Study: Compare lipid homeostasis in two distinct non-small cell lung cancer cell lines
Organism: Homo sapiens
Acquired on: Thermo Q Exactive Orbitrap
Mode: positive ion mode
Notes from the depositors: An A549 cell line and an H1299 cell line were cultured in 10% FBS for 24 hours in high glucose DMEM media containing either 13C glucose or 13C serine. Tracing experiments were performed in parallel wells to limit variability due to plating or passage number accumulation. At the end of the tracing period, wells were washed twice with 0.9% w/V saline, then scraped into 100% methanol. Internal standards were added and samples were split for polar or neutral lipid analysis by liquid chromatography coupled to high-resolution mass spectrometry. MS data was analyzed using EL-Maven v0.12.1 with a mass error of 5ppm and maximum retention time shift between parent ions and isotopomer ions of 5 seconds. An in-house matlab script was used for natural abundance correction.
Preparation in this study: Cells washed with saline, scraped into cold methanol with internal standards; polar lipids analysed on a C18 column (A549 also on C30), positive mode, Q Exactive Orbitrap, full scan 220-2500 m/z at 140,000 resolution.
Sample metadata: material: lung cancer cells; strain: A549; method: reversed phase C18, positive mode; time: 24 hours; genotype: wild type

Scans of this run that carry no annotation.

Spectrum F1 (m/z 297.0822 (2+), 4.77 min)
m, 5 to 25%: 281.050 283.030
vs, over 60%: 299.061

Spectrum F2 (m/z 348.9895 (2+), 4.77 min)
m, 5 to 25%: 59.497 135.842 138.170
s, 25 to 60%: 58.065 60.313 74.119 133.020 139.015 149.023 149.998 153.194 153.207 256.262 268.916 286.452
vs, over 60%: 91.054 272.982 348.989

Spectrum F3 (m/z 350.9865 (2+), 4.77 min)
m, 5 to 25%: 51.678 51.803 53.378 58.193 66.686 77.220 93.483 120.947 178.651
s, 25 to 60%: 101.059 104.992 139.015 164.920 272.981 274.980
vs, over 60%: 350.985

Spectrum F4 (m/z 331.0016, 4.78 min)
w, up to 5%: 174.992
m, 5 to 25%: 176.989
vs, over 60%: 98.984

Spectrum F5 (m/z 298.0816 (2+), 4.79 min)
m, 5 to 25%: 282.051 284.030
vs, over 60%: 300.061

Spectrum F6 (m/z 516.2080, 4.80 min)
s, 25 to 60%: 129.904 188.052 233.741 272.777 292.978 297.930 311.733
vs, over 60%: 401.213

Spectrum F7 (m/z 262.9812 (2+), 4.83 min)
w, up to 5%: 142.938
m, 5 to 25%: 164.920
vs, over 60%: 104.992

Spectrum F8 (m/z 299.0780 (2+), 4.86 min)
m, 5 to 25%: 283.048 285.028
vs, over 60%: 301.059

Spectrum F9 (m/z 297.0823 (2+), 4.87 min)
m, 5 to 25%: 281.050 283.030
vs, over 60%: 299.061

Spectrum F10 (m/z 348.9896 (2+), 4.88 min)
m, 5 to 25%: 57.070 57.397 57.618 60.873 61.516 78.862 91.997 103.284 121.076 129.107 136.689 149.024 154.791
s, 25 to 60%: 139.015 196.974
vs, over 60%: 272.981 348.988

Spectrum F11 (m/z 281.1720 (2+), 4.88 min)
m, 5 to 25%: 266.998 283.030
vs, over 60%: 299.061

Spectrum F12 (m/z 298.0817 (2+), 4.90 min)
m, 5 to 25%: 282.050 284.030
vs, over 60%: 300.061

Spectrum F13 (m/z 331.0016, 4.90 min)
w, up to 5%: 171.013
m, 5 to 25%: 176.989
vs, over 60%: 98.984

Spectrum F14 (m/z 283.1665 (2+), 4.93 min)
m, 5 to 25%: 153.031 155.047 285.027
vs, over 60%: 98.984 301.059

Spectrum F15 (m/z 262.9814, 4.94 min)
w, up to 5%: 142.938
m, 5 to 25%: 164.921
vs, over 60%: 104.992

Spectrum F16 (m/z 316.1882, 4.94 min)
m, 5 to 25%: 52.245 60.474 65.518 68.129 76.264 90.644 102.954 117.753 150.664
vs, over 60%: 316.188

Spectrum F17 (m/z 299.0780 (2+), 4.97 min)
m, 5 to 25%: 283.049 285.027
vs, over 60%: 301.059

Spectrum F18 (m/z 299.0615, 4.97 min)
m, 5 to 25%: 73.047 91.057 93.054 164.919 172.994 227.041 240.905 268.996
s, 25 to 60%: 283.047 299.061
vs, over 60%: 285.027

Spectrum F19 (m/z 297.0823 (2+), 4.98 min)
m, 5 to 25%: 281.050 283.030
vs, over 60%: 299.061

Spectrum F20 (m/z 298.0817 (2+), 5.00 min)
m, 5 to 25%: 282.051 284.030
vs, over 60%: 300.062

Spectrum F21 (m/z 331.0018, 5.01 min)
w, up to 5%: 174.992
m, 5 to 25%: 171.014 176.989
vs, over 60%: 98.984

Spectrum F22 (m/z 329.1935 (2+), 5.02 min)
w, up to 5%: 176.989
m, 5 to 25%: 174.992
vs, over 60%: 98.984

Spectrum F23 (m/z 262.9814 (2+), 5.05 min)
w, up to 5%: 62.982 142.938
m, 5 to 25%: 164.920
vs, over 60%: 104.992

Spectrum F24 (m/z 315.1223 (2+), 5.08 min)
w, up to 5%: 269.188
m, 5 to 25%: 105.033
s, 25 to 60%: 187.111
vs, over 60%: 149.059

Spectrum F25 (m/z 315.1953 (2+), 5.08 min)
w, up to 5%: 199.111
m, 5 to 25%: 105.033 315.194
s, 25 to 60%: 187.111
vs, over 60%: 149.059

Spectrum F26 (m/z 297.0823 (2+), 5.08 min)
m, 5 to 25%: 281.050 283.030
vs, over 60%: 299.061

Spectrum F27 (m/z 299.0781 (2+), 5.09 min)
w, up to 5%: 268.996
m, 5 to 25%: 283.049 285.027
vs, over 60%: 301.059

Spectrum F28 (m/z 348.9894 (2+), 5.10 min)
s, 25 to 60%: 51.244 69.579 69.583 78.036 80.244 81.070 81.754 85.263 117.161 120.692 136.309 193.811
vs, over 60%: 91.991 141.995 149.023 348.989

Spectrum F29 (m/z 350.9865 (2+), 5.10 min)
s, 25 to 60%: 54.440 56.253 57.480 60.386 62.982 65.783 66.469 88.907 89.030 97.904 128.953 136.219 144.315 173.891 235.130 362.056
vs, over 60%: 350.988

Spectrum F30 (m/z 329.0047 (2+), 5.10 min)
m, 5 to 25%: 174.992
vs, over 60%: 98.984

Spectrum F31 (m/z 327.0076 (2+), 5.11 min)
m, 5 to 25%: 174.992
vs, over 60%: 98.984

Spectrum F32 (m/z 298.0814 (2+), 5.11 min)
m, 5 to 25%: 282.052 284.030
vs, over 60%: 300.062

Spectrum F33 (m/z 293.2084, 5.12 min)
m, 5 to 25%: 97.892 128.954 149.024 165.931 262.075
s, 25 to 60%: 95.085
vs, over 60%: 293.208

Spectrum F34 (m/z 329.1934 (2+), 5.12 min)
w, up to 5%: 176.989
m, 5 to 25%: 174.993
vs, over 60%: 98.984

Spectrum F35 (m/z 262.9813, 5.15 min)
w, up to 5%: 62.982
m, 5 to 25%: 142.939 164.920 204.912
vs, over 60%: 104.992

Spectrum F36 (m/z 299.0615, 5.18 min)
w, up to 5%: 87.902 146.130 169.912 173.133 284.030
m, 5 to 25%: 73.047 91.057 93.054 120.891 164.920 168.073 172.993 227.038 267.015 268.997
s, 25 to 60%: 283.048 299.061
vs, over 60%: 285.027

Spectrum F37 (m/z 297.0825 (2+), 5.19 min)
m, 5 to 25%: 281.050 283.030
vs, over 60%: 299.061

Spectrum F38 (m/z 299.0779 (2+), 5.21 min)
m, 5 to 25%: 283.047 285.027
vs, over 60%: 301.059

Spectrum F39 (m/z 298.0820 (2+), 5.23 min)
m, 5 to 25%: 282.051 284.031
vs, over 60%: 300.061

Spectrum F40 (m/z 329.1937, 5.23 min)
m, 5 to 25%: 174.992
vs, over 60%: 98.984

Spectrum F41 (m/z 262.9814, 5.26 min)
w, up to 5%: 245.225
m, 5 to 25%: 164.920
vs, over 60%: 104.992

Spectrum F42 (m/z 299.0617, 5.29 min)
w, up to 5%: 66.009 111.116 119.083
m, 5 to 25%: 91.057 109.100 227.039 253.194 267.017 268.997
s, 25 to 60%: 283.048 299.060
vs, over 60%: 285.027

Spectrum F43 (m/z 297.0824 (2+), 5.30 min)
m, 5 to 25%: 281.050 283.030
vs, over 60%: 299.061

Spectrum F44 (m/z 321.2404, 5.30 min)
m, 5 to 25%: 80.948 104.992 109.101 149.132 311.032
vs, over 60%: 321.239

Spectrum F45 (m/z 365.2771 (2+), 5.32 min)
w, up to 5%: 262.214
m, 5 to 25%: 126.052 307.272 365.277
s, 25 to 60%: 185.042
vs, over 60%: 203.052

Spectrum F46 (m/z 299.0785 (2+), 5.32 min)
m, 5 to 25%: 283.048 285.027
vs, over 60%: 301.059

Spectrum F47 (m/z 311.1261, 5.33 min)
w, up to 5%: 209.115
vs, over 60%: 142.938 311.124

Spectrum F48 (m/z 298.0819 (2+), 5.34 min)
m, 5 to 25%: 282.051 284.030
vs, over 60%: 300.061

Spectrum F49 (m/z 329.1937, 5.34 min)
w, up to 5%: 91.997 137.058 164.921 197.078
m, 5 to 25%: 174.992
vs, over 60%: 98.984

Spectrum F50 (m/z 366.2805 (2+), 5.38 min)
m, 5 to 25%: 52.289 61.748 88.363 90.849 109.131 127.055 257.139 262.213 307.273
s, 25 to 60%: 126.052 185.042 186.045 241.235 263.216
vs, over 60%: 203.052 204.055 308.274 366.280

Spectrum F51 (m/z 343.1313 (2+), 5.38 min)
w, up to 5%: 343.130
vs, over 60%: 240.232

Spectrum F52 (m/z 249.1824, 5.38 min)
w, up to 5%: 50.478 56.218 56.312 60.387
m, 5 to 25%: 57.263 62.584 64.977 71.112 107.775 126.422
vs, over 60%: 249.182

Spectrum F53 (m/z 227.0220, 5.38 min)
s, 25 to 60%: 57.070 69.070 81.070 93.069 95.086 109.101 121.101 123.080 221.077
vs, over 60%: 62.982

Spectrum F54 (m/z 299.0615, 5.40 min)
w, up to 5%: 121.046 150.068 230.279
m, 5 to 25%: 73.047 91.057 227.039 245.240 267.018 268.996
s, 25 to 60%: 283.048 299.062
vs, over 60%: 285.027

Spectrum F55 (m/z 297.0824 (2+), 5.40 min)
m, 5 to 25%: 281.050 283.030
vs, over 60%: 299.061

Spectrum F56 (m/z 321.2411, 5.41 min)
m, 5 to 25%: 80.948 93.070 119.085 121.100 133.102 135.116 187.147 257.227 275.237 285.221
s, 25 to 60%: 98.984 107.085 109.101 123.117 147.116
vs, over 60%: 149.132 303.231 321.239

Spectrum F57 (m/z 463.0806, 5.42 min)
m, 5 to 25%: 69.034 241.806 298.950
vs, over 60%: 164.920 343.131

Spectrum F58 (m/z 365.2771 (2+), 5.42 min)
m, 5 to 25%: 126.052 240.232 262.213 307.271 365.276
s, 25 to 60%: 185.042
vs, over 60%: 203.052

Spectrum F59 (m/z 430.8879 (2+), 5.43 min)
m, 5 to 25%: 75.000 164.920 208.953 210.949
vs, over 60%: 98.984

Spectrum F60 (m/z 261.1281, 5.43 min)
s, 25 to 60%: 62.982 69.070 84.052 96.031
vs, over 60%: 261.127
